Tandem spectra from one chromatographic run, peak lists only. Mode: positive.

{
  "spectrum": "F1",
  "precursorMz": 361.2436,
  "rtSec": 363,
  "productMz": [105.035,105.052,163.075,164.079,177.089,178.095,267.098,273.209,321.109,321.199,322.111,328.113,344.840,359.169],
  "y": [115,76,296,166,260,69,72,72,999,87,317,97,76,76]
}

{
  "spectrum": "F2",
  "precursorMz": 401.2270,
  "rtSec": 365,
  "productMz": [100.984,101.061,109.105,111.044,129.057,183.105,201.111,201.203,202.113,255.159,273.168,329.163,384.227,397.326],
  "y": [216,194,149,201,209,186,999,179,134,127,403,119,164,149]
}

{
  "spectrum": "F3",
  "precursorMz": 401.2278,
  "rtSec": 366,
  "productMz": [101.058,111.043,128.068,129.050,177.093,183.100,201.112,202.116,255.158,271.156,273.168,300.156,316.046,399.083],
  "y": [228,234,126,221,126,209,999,120,107,158,291,107,133,139]
}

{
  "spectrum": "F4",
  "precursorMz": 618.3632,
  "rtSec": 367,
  "productMz": [101.059,105.032,111.043,129.054,155.108,156.110,177.090,183.101,201.111,202.113,320.137,601.321,602.325,603.323],
  "y": [99,68,292,168,43,45,101,64,429,40,64,999,417,93]
}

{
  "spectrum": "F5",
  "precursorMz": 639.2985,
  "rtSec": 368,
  "productMz": [155.051,316.962,377.203,395.869,487.102,488.556],
  "y": [999,999,583,999,832,832]
}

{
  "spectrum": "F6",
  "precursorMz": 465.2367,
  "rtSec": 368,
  "productMz": [111.044,129.050,201.111,228.141,267.999,275.080,276.102,329.123,337.707,347.140,348.179,348.686,385.112,457.179],
  "y": [544,352,690,352,323,999,396,602,470,367,440,588,529,484]
}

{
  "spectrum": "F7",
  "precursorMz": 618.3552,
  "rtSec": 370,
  "productMz": [111.039,129.051,168.122,177.083,201.112,261.092,261.146,273.183,336.221,601.325,602.336,603.317,615.348,618.346],
  "y": [206,235,235,206,255,215,235,215,215,999,548,225,441,607]
}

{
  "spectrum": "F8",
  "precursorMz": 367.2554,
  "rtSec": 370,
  "productMz": [151.003,177.085,198.990,255.036,313.126,323.136,331.130,339.225,340.900,365.134],
  "y": [230,202,192,230,173,192,230,230,192,999]
}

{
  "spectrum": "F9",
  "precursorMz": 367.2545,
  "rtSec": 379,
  "productMz": [306.046,307.146,309.195,329.203,333.061,365.135],
  "y": [191,173,191,154,191,999]
}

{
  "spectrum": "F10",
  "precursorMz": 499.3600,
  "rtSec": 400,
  "productMz": [138.090,141.115,156.963,157.015,177.090,257.235,310.172,321.117,348.913,385.311,405.223,472.042,479.240,486.168],
  "y": [565,500,456,456,434,413,999,456,456,434,478,434,434,456]
}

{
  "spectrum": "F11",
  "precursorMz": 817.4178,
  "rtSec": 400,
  "productMz": [105.035,165.091,177.090,178.094,201.114,273.169,377.191,495.258,499.339,545.234,546.228,600.277,696.360,813.445],
  "y": [999,296,943,296,462,342,518,361,296,500,490,305,351,416]
}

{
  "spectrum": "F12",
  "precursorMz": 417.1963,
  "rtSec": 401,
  "productMz": [105.033,106.034,140.026,177.091,178.101,183.097,249.102,257.069,273.165,275.078,293.095,347.136,385.122,401.207],
  "y": [999,230,139,882,246,134,134,321,182,748,144,214,374,155]
}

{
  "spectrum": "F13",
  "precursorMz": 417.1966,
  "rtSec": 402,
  "productMz": [105.033,151.005,177.017,177.092,188.031,217.080,241.091,257.069,273.168,275.082,321.188,332.260,356.053,356.166],
  "y": [999,229,229,229,265,229,289,518,373,867,265,241,325,241]
}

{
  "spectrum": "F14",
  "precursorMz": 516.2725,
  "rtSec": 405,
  "productMz": [105.034,106.036,177.090,178.095,254.094,268.960,337.104,377.196,378.199,413.275,450.792,451.105,476.020,499.232],
  "y": [206,77,999,228,70,70,77,81,70,81,70,73,95,81]
}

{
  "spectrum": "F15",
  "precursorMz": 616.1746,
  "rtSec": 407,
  "productMz": [105.030,116.081,133.084,177.090,177.115,178.090,214.006,249.018,377.197,442.099,494.139,498.103,570.131,573.154],
  "y": [84,165,54,999,65,105,65,54,205,57,57,59,95,67]
}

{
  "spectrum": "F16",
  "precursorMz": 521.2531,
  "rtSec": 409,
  "productMz": [111.960,177.090,178.093,179.099,205.082,310.840,359.023,377.191,399.178,460.072,476.194,512.861,518.899,519.299],
  "y": [196,999,154,171,196,213,162,111,435,205,196,179,171,137]
}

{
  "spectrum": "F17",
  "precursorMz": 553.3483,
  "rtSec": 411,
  "productMz": [160.989,177.088,205.949,243.145,445.108,471.982,513.781,537.007,538.990],
  "y": [422,510,599,444,466,422,422,999,533]
}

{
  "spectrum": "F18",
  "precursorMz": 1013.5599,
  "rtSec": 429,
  "productMz": [105.029,111.048,112.046,177.089,183.099,201.108,545.237,625.777,641.314,642.317,745.348,802.390,995.519,1013.547],
  "y": [296,333,296,999,407,715,444,296,679,345,333,345,308,925]
}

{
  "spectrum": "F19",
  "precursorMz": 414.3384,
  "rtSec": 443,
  "productMz": [107.965,266.822,330.855,349.793,386.858,411.373,412.311],
  "y": [999,558,558,558,617,588,411]
}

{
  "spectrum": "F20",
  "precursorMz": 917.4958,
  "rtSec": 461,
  "productMz": [166.033,177.093,195.108,319.930,321.927,341.938,433.944,453.947,565.950,657.974,677.983,789.993,790.992,808.009],
  "y": [400,533,383,583,749,466,533,583,682,466,833,999,500,400]
}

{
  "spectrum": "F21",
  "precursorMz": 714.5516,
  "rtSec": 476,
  "productMz": [177.086,255.949,282.274,317.203,398.008,537.758,569.689,584.764,668.071,669.503,669.644,698.918],
  "y": [558,558,558,999,558,588,676,558,558,470,646,588]
}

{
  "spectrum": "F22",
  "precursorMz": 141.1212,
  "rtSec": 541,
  "productMz": [99.065,112.048,112.086,113.091,115.964],
  "y": [159,127,999,102,108]
}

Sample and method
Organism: Homo sapiens
Acquired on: maXis
Study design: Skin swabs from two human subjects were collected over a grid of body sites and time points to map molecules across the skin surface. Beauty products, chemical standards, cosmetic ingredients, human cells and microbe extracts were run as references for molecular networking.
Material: skin swab
Dataset: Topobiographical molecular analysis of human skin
